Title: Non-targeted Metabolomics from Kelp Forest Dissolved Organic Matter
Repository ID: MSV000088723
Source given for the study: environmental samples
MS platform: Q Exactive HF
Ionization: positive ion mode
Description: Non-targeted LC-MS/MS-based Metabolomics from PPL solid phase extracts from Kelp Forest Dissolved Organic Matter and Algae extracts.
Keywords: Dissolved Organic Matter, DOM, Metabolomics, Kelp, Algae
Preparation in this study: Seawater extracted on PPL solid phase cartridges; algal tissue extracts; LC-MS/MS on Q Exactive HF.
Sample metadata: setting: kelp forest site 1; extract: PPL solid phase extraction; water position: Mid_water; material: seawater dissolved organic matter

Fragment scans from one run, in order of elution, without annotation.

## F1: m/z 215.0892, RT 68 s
55.055 6
70.066 6
74.097 10
74.953 5
83.050 7
110.060 6
111.044 8
114.055 13
118.943 5
136.953 6
138.055 5
156.065 7
159.969 6
215.089 100

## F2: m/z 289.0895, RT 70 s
85.039 4
117.036 5
129.169 5
142.086 6
271.108 15
289.088 100

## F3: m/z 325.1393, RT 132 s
86.097 21
109.065 21
124.076 28
191.070 20
261.119 21
265.117 20
275.141 30
279.133 27
289.114 21
293.113 22
307.128 52
307.167 20
308.113 23
325.137 100

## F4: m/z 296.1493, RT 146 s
74.024 44
74.097 47
105.070 27
132.081 25
133.065 20
149.096 66
162.103 53
165.091 78
190.123 21
191.106 38
192.102 45
208.133 55
238.107 39
250.144 100

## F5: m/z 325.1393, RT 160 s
74.097 44
124.076 32
159.081 35
161.097 34
173.096 40
175.076 31
191.107 30
215.107 33
261.115 38
279.134 31
280.118 45
293.113 47
307.127 74
325.137 100

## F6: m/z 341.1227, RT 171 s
74.097 24
88.040 11
173.096 11
175.075 14
189.091 11
203.070 11
203.107 11
217.086 12
231.102 13
239.057 16
277.109 14
309.101 16
323.123 21
341.127 100

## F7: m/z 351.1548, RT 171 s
159.081 21
173.096 28
185.096 24
213.089 22
215.107 21
217.085 28
231.099 24
259.100 24
287.129 22
305.107 23
319.129 35
333.103 22
333.143 45
351.153 100

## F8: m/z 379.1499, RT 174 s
74.097 94
173.096 51
185.096 53
199.075 48
199.112 51
213.089 67
219.075 60
227.107 60
229.087 45
255.102 46
315.126 65
333.099 50
333.140 51
361.137 100

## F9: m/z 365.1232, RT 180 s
74.097 35
157.101 33
201.091 36
213.092 39
215.105 37
255.102 32
259.098 31
273.114 41
287.098 31
301.110 43
333.145 39
347.115 68
347.165 56
365.127 100

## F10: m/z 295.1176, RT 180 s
119.086 59
124.076 50
147.080 66
159.081 56
161.059 52
161.096 74
175.075 82
189.090 100
203.069 55
203.105 69
231.101 76
249.116 60
263.103 50
277.116 94

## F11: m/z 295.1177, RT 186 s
84.081 80
119.085 47
124.076 81
154.087 55
161.096 73
175.075 56
189.091 100
203.106 70
217.084 51
231.101 58
249.160 66
263.102 85
277.114 53
277.154 65

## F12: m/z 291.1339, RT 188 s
143.086 13
157.101 15
173.096 12
185.096 16
189.089 13
199.111 16
203.106 15
217.087 15
231.105 14
245.122 17
246.113 12
259.108 17
273.120 20
291.133 100

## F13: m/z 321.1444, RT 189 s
108.045 27
140.070 23
145.101 22
173.096 26
182.081 34
187.112 29
201.090 30
229.084 28
229.120 22
243.104 22
275.129 23
289.119 30
303.129 37
321.142 100

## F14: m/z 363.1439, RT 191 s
74.097 93
157.101 64
159.080 82
171.116 71
173.096 70
185.096 74
197.095 68
199.112 63
243.101 75
271.097 80
299.129 70
317.144 63
331.128 71
345.144 100

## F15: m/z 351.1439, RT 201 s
159.080 56
173.096 69
185.096 60
189.091 69
199.112 56
201.091 55
227.106 68
245.119 57
259.104 92
287.133 78
291.131 57
301.118 64
319.129 100
333.142 96

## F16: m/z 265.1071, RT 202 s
131.086 71
135.080 57
145.101 55
149.096 52
159.080 82
163.075 57
173.096 74
177.091 82
187.074 58
191.106 63
205.087 80
219.100 100
233.129 86
265.110 54

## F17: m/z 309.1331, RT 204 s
119.085 68
133.101 74
147.080 87
161.096 79
175.075 100
175.112 80
189.091 97
192.102 99
203.069 74
203.106 92
217.084 82
245.115 70
277.117 97
291.129 99

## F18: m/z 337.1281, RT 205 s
88.076 65
157.101 63
173.096 77
185.097 82
189.091 73
203.106 76
213.091 81
227.106 68
231.101 75
245.118 77
273.114 100
291.127 69
305.112 88
319.125 97

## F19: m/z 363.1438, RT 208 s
74.097 100
157.101 72
173.096 68
211.112 84
215.106 69
225.091 64
243.102 74
257.118 75
271.133 90
285.116 61
299.128 94
317.142 73
331.127 75
345.142 89

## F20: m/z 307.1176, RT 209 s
131.086 56
145.101 65
159.081 93
173.096 87
187.075 63
187.111 60
201.091 100
215.106 87
216.838 76
243.103 72
247.100 64
261.113 87
275.101 67
289.112 59

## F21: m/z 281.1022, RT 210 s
119.086 47
133.101 43
145.101 37
147.081 50
161.096 77
175.075 77
175.112 48
189.091 66
193.085 38
203.070 47
217.086 39
217.161 38
221.079 50
281.101 100

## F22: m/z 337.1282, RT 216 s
145.102 38
159.081 48
161.096 41
187.112 37
189.091 53
203.107 43
213.091 38
217.086 43
231.101 59
245.116 44
273.112 47
291.125 47
319.122 55
337.132 100

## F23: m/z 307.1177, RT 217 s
131.085 60
145.101 75
159.080 73
173.096 100
187.075 53
187.111 61
201.090 98
215.107 92
229.084 54
243.101 58
247.103 72
261.113 83
275.105 91
289.114 95

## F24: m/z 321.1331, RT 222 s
145.101 73
159.081 69
173.096 76
182.027 83
187.074 74
187.111 87
201.090 82
215.106 100
229.084 69
257.118 79
275.128 82
289.117 81
289.154 94
303.128 77

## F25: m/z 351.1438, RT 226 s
145.101 64
157.101 63
173.096 71
187.112 59
189.090 64
199.111 72
213.091 72
227.106 69
241.122 58
245.116 63
259.099 66
287.129 86
319.129 100
333.139 76

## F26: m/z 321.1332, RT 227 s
95.050 82
151.063 80
157.101 67
159.080 65
173.096 88
187.075 70
187.112 76
201.091 85
215.106 100
229.121 82
257.118 78
261.117 74
275.130 66
289.118 85

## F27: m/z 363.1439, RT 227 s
74.097 100
201.091 77
215.106 77
218.058 68
229.122 76
239.107 74
243.101 83
257.117 94
271.133 71
285.114 72
299.129 99
303.126 75
317.140 89
345.142 96

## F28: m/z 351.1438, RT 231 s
157.101 69
161.096 65
166.086 80
173.096 90
199.112 70
201.090 65
227.106 79
231.099 70
241.123 62
245.117 80
287.127 90
305.141 64
319.127 100
333.138 65

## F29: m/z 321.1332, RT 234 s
145.101 58
157.101 56
159.081 63
173.096 83
187.075 55
187.112 84
201.090 71
215.106 100
229.085 58
229.122 70
243.103 58
257.118 65
275.129 73
303.126 69

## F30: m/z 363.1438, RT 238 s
74.097 71
157.101 76
159.080 71
173.096 69
197.097 77
211.111 72
229.086 71
229.122 77
243.102 81
257.119 97
299.128 78
303.127 71
317.139 94
345.136 100

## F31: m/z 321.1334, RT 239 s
145.102 38
157.101 37
159.081 52
173.096 62
187.075 37
187.112 56
201.091 53
215.106 64
229.122 51
257.118 39
261.114 38
275.129 60
303.127 54
321.137 100

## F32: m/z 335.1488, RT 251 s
157.101 65
159.080 72
173.096 78
201.090 82
215.105 91
229.085 77
229.122 100
243.103 68
243.137 64
257.118 67
271.133 67
289.114 67
289.145 64
317.142 71

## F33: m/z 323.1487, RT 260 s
145.101 59
173.096 63
175.075 74
189.091 79
199.112 56
203.106 70
217.085 84
217.122 73
231.100 65
245.081 57
259.131 57
291.133 100
305.141 61
323.152 77

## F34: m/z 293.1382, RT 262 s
145.101 56
159.080 70
159.117 54
173.096 75
187.075 49
187.111 79
188.107 49
201.091 58
205.085 51
205.121 49
215.106 54
233.116 69
247.134 72
293.142 100

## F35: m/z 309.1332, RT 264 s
119.086 52
133.101 51
161.096 66
175.075 69
175.112 60
189.091 81
203.106 100
217.122 67
231.100 67
245.118 71
263.129 56
277.117 52
291.125 54
309.136 79

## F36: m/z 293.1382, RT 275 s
131.086 47
145.101 60
159.081 66
159.117 59
173.096 80
187.075 52
187.112 92
205.085 50
215.106 61
229.122 54
233.117 56
247.132 63
275.130 56
293.141 100

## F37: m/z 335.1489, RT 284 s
164.070 82
173.096 65
187.112 54
196.097 66
201.091 59
215.106 68
229.122 71
243.103 53
257.118 58
271.133 72
275.130 48
289.144 61
317.140 50
335.152 100

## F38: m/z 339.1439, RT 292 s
145.101 70
159.080 61
159.117 53
173.096 100
177.091 48
187.111 51
201.091 79
205.086 59
205.122 61
215.106 75
219.101 88
233.117 65
261.112 57
339.143 66

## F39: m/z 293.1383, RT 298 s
133.101 47
145.101 53
159.081 56
159.117 54
173.096 83
187.075 55
187.112 87
201.091 58
205.086 54
215.107 58
229.123 61
233.117 75
247.130 69
293.138 100

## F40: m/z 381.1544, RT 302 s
74.097 33
147.080 20
161.096 21
173.096 21
201.091 28
215.107 28
229.084 20
229.122 25
243.101 31
257.118 29
285.114 27
303.126 27
349.137 32
381.152 100

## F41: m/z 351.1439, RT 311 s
119.086 48
157.102 52
173.096 51
189.091 49
199.112 53
213.091 48
217.123 51
227.107 61
231.101 63
245.117 72
259.132 48
273.112 52
291.124 47
351.142 100

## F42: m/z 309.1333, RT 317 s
69.071 100
109.065 49
119.086 46
161.096 57
175.075 55
175.112 57
185.096 43
189.091 77
203.106 90
217.084 50
217.121 46
231.102 93
249.113 53
309.132 58

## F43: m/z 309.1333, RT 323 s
147.081 43
157.101 49
161.096 67
175.075 49
175.112 51
189.091 82
203.106 100
217.086 50
217.123 47
231.101 79
245.118 51
249.113 65
263.128 45
309.131 61

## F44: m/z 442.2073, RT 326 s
57.071 10
74.097 100
91.055 3
329.138 3
388.202 3
424.182 11

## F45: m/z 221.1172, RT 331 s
105.070 29
119.086 31
133.065 19
133.101 31
147.080 33
147.117 37
157.101 14
161.060 28
161.096 52
175.075 15
175.112 48
179.107 14
203.106 23
221.116 100

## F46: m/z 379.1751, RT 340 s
109.065 74
157.101 73
173.096 72
189.091 73
199.112 78
213.091 88
213.127 70
227.106 85
241.123 80
255.110 100
255.139 96
283.104 69
287.128 72
301.144 81

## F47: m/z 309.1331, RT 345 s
119.086 51
133.101 52
147.080 53
157.101 49
161.096 64
175.075 57
175.111 58
185.096 54
189.091 92
203.107 100
217.085 60
231.101 84
249.113 55
309.131 66

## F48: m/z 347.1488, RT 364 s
157.101 36
171.117 38
173.097 36
199.112 48
213.091 42
213.127 39
227.106 46
241.122 53
255.137 36
283.169 37
287.127 41
301.143 42
329.177 35
347.147 100

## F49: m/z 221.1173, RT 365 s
105.070 37
119.086 44
133.065 22
133.101 51
147.080 35
147.117 33
161.060 32
161.096 76
175.112 37
179.106 21
189.055 35
189.091 28
203.107 27
221.116 100

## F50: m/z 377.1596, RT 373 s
171.117 39
173.096 38
211.112 47
215.106 41
229.122 48
243.102 44
253.122 41
257.118 63
271.133 38
285.113 38
285.149 36
299.128 36
359.147 57
377.155 100

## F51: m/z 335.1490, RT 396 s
145.102 45
159.081 42
159.117 42
173.097 48
187.112 42
201.066 57
201.091 43
215.106 66
229.123 53
243.101 41
257.118 46
261.086 51
275.129 49
335.147 100

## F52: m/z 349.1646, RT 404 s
107.086 43
119.086 43
173.096 50
183.116 45
187.112 49
201.091 43
201.127 46
215.107 51
229.123 59
243.137 48
271.133 53
285.148 44
289.144 44
349.162 100

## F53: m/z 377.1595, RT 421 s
105.070 22
107.086 24
119.086 26
133.101 22
135.080 22
159.080 23
161.096 23
225.128 25
229.122 22
257.117 24
271.132 27
299.127 25
299.164 24
377.155 100

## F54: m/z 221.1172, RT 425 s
69.034 48
105.070 40
119.086 55
133.065 33
133.101 82
147.080 32
147.117 33
161.060 56
161.096 100
161.132 25
175.112 31
179.107 27
203.107 29
221.116 79

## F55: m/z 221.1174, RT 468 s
105.070 24
107.086 11
119.086 29
133.065 11
133.101 29
147.081 15
147.117 20
161.096 42
161.132 25
175.112 76
179.107 11
189.091 13
203.107 100
221.116 55

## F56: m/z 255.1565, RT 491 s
81.070 14
93.070 14
105.070 14
107.086 24
119.086 15
121.101 14
135.080 25
181.101 14
195.117 29
209.133 23
213.127 15
227.107 14
237.126 14
255.160 100

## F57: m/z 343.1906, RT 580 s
69.071 24
81.070 32
95.086 33
107.086 32
119.086 24
133.101 28
157.101 22
223.148 22
237.164 24
269.154 26
283.169 36
297.184 24
311.165 23
343.189 100

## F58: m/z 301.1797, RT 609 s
81.070 40
95.086 47
105.070 30
109.102 35
119.086 37
133.101 39
145.101 41
147.117 29
157.101 33
199.113 36
227.142 28
241.158 42
255.210 33
301.179 100

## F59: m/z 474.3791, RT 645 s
57.071 11
74.097 100
219.892 4
303.334 4

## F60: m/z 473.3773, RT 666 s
57.070 9
61.024 4
74.097 100
192.793 5
